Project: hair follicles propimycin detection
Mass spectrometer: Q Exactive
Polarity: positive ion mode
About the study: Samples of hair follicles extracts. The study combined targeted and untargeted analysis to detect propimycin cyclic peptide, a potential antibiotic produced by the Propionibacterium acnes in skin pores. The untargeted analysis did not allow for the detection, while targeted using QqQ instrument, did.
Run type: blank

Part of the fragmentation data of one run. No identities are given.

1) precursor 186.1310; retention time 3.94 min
75.026 14
77.006 7
79.021 45
81.000 7
93.037 50
95.016 30
96.995 4
107.052 11
115.954 4
116.962 3
121.068 5
132.957 5
133.965 5
134.972 4
145.104 21
150.967 4
162.967 6
163.115 100
164.117 14
181.125 5
186.131 3

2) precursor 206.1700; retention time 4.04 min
84.960 100
102.970 28
120.981 15
125.986 15
143.997 58
160.061 4
162.007 8
170.190 6
206.167 55

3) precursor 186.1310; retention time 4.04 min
75.026 15
77.006 7
79.021 44
81.000 7
93.037 48
95.016 29
96.995 4
107.052 11
115.954 3
121.068 5
132.957 4
133.965 4
145.104 20
150.967 3
162.967 6
163.115 100
164.117 13
181.125 5
186.131 3

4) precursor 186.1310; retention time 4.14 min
75.026 16
77.006 7
79.021 46
81.000 7
83.086 3
93.037 50
95.016 31
96.995 4
107.052 13
121.068 5
132.957 3
133.965 3
145.104 20
162.967 4
163.115 100
164.117 14
181.125 5

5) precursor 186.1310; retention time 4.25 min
75.026 15
77.006 7
79.021 45
81.000 8
83.086 3
93.037 48
95.016 30
96.995 5
107.052 12
121.068 5
132.957 3
145.104 20
162.967 4
163.115 100
164.117 13
181.125 5
186.131 3

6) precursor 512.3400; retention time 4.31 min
213.010 7
214.989 19
223.010 13
229.002 35
230.004 14
232.999 7
239.007 14
241.022 18
267.090 31
281.108 12
283.088 16
297.103 14
299.083 14
307.100 40
308.106 7
309.121 8
325.115 7
332.230 8
351.189 8
391.195 29
392.207 15
393.218 21
394.220 6
447.356 7
458.125 7
477.305 100
478.307 63
479.304 27

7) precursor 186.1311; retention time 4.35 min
75.026 15
77.006 7
79.021 46
81.000 8
83.086 3
93.037 50
95.016 31
96.995 4
107.052 12
121.068 5
132.957 4
133.965 4
145.104 20
150.968 3
162.967 5
163.115 100
164.117 14
181.125 5
186.131 4

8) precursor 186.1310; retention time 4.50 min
75.026 13
77.006 6
79.021 45
81.000 8
83.086 3
93.037 47
95.016 32
96.995 4
100.967 3
107.052 12
115.954 4
116.962 3
119.975 4
121.068 4
132.957 6
133.965 7
134.972 4
145.104 19
150.967 5
162.967 8
163.115 100
164.117 13
181.125 6
186.131 3

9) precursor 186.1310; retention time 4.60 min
75.026 14
77.006 6
79.021 45
81.000 7
83.086 5
88.022 3
93.037 51
95.016 30
96.995 5
100.967 3
107.052 12
109.101 5
115.954 3
116.962 3
121.068 4
132.957 5
133.965 6
145.104 19
150.968 3
162.967 6
163.115 100
164.117 14
181.125 6
186.131 4

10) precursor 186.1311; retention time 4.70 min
75.026 16
77.006 7
79.021 48
80.021 3
81.000 8
81.070 4
83.086 5
88.022 4
93.037 52
95.016 32
96.995 5
107.052 12
109.101 9
116.962 3
121.068 5
132.957 5
133.965 5
145.104 20
150.968 3
162.968 6
163.115 100
164.117 12
181.126 7
186.131 3

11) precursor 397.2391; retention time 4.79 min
147.067 2
194.937 2
262.926 5
379.233 13
379.314 57
380.317 19
397.239 100

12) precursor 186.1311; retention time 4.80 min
75.026 13
77.006 6
79.021 42
81.000 8
83.086 4
88.022 4
93.037 47
95.016 29
96.995 4
100.967 3
107.052 11
109.101 6
115.954 4
116.963 3
119.975 4
121.068 4
132.957 6
133.965 6
134.974 4
145.104 19
150.968 5
162.967 7
163.115 100
164.117 13
181.125 6
186.131 3

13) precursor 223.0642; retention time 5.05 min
93.070 4
101.950 3
113.964 10
119.049 3
131.974 5
141.959 7
149.023 100
150.027 11
155.975 15
156.984 6
159.969 12
160.987 4
165.055 4
174.993 4
177.055 23
177.956 12
178.058 5
178.123 4
200.972 18
223.064 12

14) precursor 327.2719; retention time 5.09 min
77.006 11
81.070 12
83.086 4
84.081 7
85.066 4
89.060 3
95.016 92
95.086 7
96.016 4
97.102 3
98.984 100
102.091 6
109.103 4
113.028 5
123.117 19
143.096 9
145.051 5
149.098 4
174.992 18
202.108 19
229.162 5
275.169 10
293.179 4
311.190 5
327.271 26

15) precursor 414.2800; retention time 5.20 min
81.071 4
83.050 4
101.061 5
107.050 9
107.087 4
119.086 100
120.089 8
123.118 5
135.082 7
149.060 10
163.113 3
202.109 4
219.174 9
267.122 60
268.126 10
285.133 29
286.142 7
323.185 12
341.197 9
377.303 4
396.424 3

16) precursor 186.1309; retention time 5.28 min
75.026 15
75.936 5
77.006 7
79.021 47
81.000 8
81.070 5
83.086 7
88.022 8
93.037 49
95.016 29
100.967 6
107.052 12
115.955 6
116.963 7
118.977 5
119.975 7
121.068 6
121.966 6
132.957 11
133.965 12
134.974 7
145.104 18
150.970 8
162.967 12
163.115 100
164.117 14
181.125 8
186.132 5

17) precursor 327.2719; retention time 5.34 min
77.006 12
81.070 6
83.086 4
95.016 100
95.087 4
96.016 4
97.014 3
98.984 52
113.026 4
118.033 3
123.118 7
143.096 5
174.992 11
176.992 3
202.107 6
327.272 27

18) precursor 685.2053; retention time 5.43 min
91.057 100
119.087 10
149.047 12
167.056 49
221.088 9
225.043 41
226.047 11
239.095 46
240.100 15
241.096 8
254.253 10
272.299 10
285.014 23
286.014 11
299.061 25
300.066 11
355.070 38
356.072 19
357.073 14
359.029 97
360.029 56
361.027 32
419.001 10
429.090 38
430.091 26
431.088 23
437.194 92
438.194 16

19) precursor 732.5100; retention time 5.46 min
119.086 4
282.279 18
283.283 3
300.289 20
301.293 4
318.300 100
319.303 21
437.193 5

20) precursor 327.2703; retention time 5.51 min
77.006 12
81.070 6
83.086 3
95.016 100
95.086 4
96.015 5
97.101 4
98.984 22
109.101 3
113.027 4
123.117 6
174.992 4
202.107 4
327.271 29

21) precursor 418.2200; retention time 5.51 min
107.086 4
119.086 100
120.089 69
121.092 17
135.080 10
136.084 6
193.122 5

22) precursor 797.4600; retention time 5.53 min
119.086 4
383.259 17
384.263 6
437.193 100
438.197 28
439.201 3

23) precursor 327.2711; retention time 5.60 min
77.006 12
81.070 5
95.016 100
95.086 4
96.015 6
97.101 3
98.984 13
113.027 4
123.117 3
327.271 28

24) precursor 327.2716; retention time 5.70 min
77.006 12
81.070 5
83.086 3
95.016 100
95.086 4
96.015 5
97.013 3
98.984 10
113.026 4
123.117 3
327.271 28

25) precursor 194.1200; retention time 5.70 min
81.071 2
89.060 20
95.049 38
95.087 2
107.049 4
109.960 2
113.964 7
121.028 4
123.080 8
131.976 5
133.086 6
135.044 50
136.047 4
137.060 4
138.066 3
149.060 13
167.070 60
168.076 3
194.120 100

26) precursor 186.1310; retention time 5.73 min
75.026 14
77.005 7
79.021 50
81.000 8
81.070 8
83.086 7
88.022 12
93.037 49
95.016 28
96.995 6
107.052 12
115.954 5
116.107 21
116.963 8
119.975 9
121.068 5
121.966 11
123.117 5
123.964 5
132.957 10
133.965 8
145.104 22
150.968 6
162.968 11
163.115 100
164.118 14
181.126 9
186.131 6

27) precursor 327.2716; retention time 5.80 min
77.006 13
81.070 3
83.086 3
95.016 100
95.086 4
96.015 5
97.101 4
98.984 10
113.026 5
327.271 29

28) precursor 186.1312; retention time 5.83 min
75.026 15
77.006 7
79.021 44
81.000 7
81.070 6
83.086 7
88.022 12
93.037 50
95.016 31
100.967 6
107.052 9
115.954 6
116.107 7
116.963 6
119.977 6
121.068 5
121.966 11
123.118 5
123.965 5
132.957 9
133.965 9
134.974 6
145.104 21
150.968 6
162.968 9
163.115 100
164.117 14
181.125 9

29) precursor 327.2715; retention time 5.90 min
77.006 12
81.070 3
95.016 100
95.086 3
96.015 5
97.013 3
97.101 4
98.984 9
113.026 5
327.271 31

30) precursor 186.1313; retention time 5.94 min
75.026 15
77.005 7
79.021 48
81.000 7
81.070 7
83.086 6
88.022 15
93.037 46
95.016 31
96.996 5
100.968 5
107.052 14
115.955 5
116.107 8
119.977 5
121.069 5
121.966 9
123.966 7
132.957 9
133.965 9
134.974 5
145.104 24
150.969 6
162.967 9
163.115 100
164.117 13
181.128 7
186.131 6

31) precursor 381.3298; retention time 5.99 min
81.071 1
95.017 1
95.086 1
109.102 1
113.017 1
129.048 15
131.027 3
145.043 19
146.046 1
147.024 1
171.138 5
347.289 2
348.296 1
363.319 7
364.323 2
365.255 7
365.306 4
366.308 1
381.330 100

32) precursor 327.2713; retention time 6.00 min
77.006 14
81.070 3
95.016 100
95.086 3
96.015 5
97.013 3
97.101 3
98.984 6
113.026 4
327.271 27

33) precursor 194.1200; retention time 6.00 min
81.071 1
89.060 26
95.049 10
95.087 2
107.050 2
107.071 2
107.087 2
109.102 1
109.960 2
113.964 7
121.103 2
123.082 2
131.974 4
133.086 8
135.044 46
136.048 5
137.060 4
138.068 2
139.112 27
149.060 4
167.070 15
177.166 2
194.120 100

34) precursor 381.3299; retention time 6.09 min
95.017 1
129.048 14
131.027 2
145.043 18
146.046 1
147.024 1
171.138 6
315.195 1
347.289 2
363.239 1
363.319 7
364.323 2
365.255 7
365.305 5
366.307 1
381.330 100

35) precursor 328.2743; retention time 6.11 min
77.006 12
81.070 5
83.086 3
90.977 4
95.016 100
95.086 5
96.015 9
97.013 7
98.984 4
109.101 3
113.027 5
118.032 4
153.004 7
155.019 10
171.014 66
221.102 3
223.118 7
239.113 28
307.211 21
328.274 13

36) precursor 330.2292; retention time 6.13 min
90.977 3
95.016 7
95.086 4
97.013 4
149.060 6
153.003 10
155.019 18
171.014 100
172.016 13
173.014 4
207.124 3
221.106 4
223.064 6
223.118 10
225.044 3
239.113 35
240.115 6
307.211 20
308.213 7

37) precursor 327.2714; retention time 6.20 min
77.006 12
95.016 100
96.015 5
97.101 3
98.984 3
113.026 5
118.032 3
209.096 3
327.272 28

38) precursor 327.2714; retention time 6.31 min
77.006 14
95.016 100
95.086 3
96.015 5
98.984 5
113.026 4
118.032 4
327.272 29

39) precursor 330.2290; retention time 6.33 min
95.016 8
97.013 5
149.060 10
153.003 11
155.019 21
156.019 3
171.014 100
172.014 13
173.010 4
221.102 4
223.063 5
223.118 9
239.113 34
240.114 8
307.211 21
308.213 7

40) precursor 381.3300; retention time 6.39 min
81.071 1
95.017 1
95.086 1
113.018 1
116.108 1
123.118 1
129.048 16
130.050 1
131.027 3
145.043 19
146.046 1
147.022 1
171.138 5
347.290 2
363.319 7
364.322 3
365.255 2
365.306 3
366.301 1
381.330 100

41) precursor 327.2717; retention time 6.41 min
77.006 13
95.016 100
96.015 5
97.101 3
98.984 4
113.027 4
118.032 4
327.274 27

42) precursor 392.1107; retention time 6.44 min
89.060 16
91.058 11
133.087 7
149.023 33
149.047 12
151.044 10
167.055 55
168.058 20
169.055 37
223.064 53
224.064 44
225.045 46
225.065 89
226.046 34
226.066 26
227.021 7
227.044 100
227.201 7
228.045 25
229.023 15
229.041 8
285.030 7
287.012 7
299.066 11
300.067 25
301.059 99
302.059 51
303.057 18

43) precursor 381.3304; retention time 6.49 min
81.071 1
95.017 1
113.017 1
116.108 1
123.118 1
129.048 16
130.050 1
131.027 3
145.043 18
146.046 1
147.022 1
171.138 4
315.195 1
347.288 2
348.295 1
363.319 6
364.321 2
365.255 3
365.306 3
366.307 1
381.330 100

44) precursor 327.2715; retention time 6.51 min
77.006 12
95.016 100
96.015 5
113.026 5
118.032 3
327.272 30

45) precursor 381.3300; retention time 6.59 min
81.071 1
89.061 1
95.017 1
113.016 1
116.108 1
129.048 16
130.050 1
131.027 3
145.043 19
146.046 1
147.022 1
171.138 4
345.277 1
347.288 2
348.297 1
363.319 6
364.322 2
365.254 2
365.305 3
366.301 1
381.330 100

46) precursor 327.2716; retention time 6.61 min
77.006 12
95.016 100
96.015 5
97.101 3
113.026 5
118.032 3
327.272 30

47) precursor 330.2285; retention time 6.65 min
95.016 7
97.013 5
149.060 7
153.003 9
155.019 19
171.014 100
172.017 12
173.014 5
221.102 5
223.118 11
239.113 37
240.114 8
307.211 21
308.213 8

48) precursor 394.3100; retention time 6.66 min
89.060 6
133.087 4
227.169 3
227.201 100
228.204 18

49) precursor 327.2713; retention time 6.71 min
77.006 13
95.016 100
96.015 5
97.101 3
113.026 5
118.032 3
327.272 29

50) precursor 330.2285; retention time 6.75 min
95.016 4
97.013 4
149.060 6
153.003 10
155.019 18
171.014 100
172.014 12
173.010 4
221.102 4
223.118 10
239.113 35
240.115 8
307.211 19
308.213 6

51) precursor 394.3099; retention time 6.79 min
85.101 5
89.060 12
133.086 7
195.123 10
227.201 100
228.204 19
377.329 4
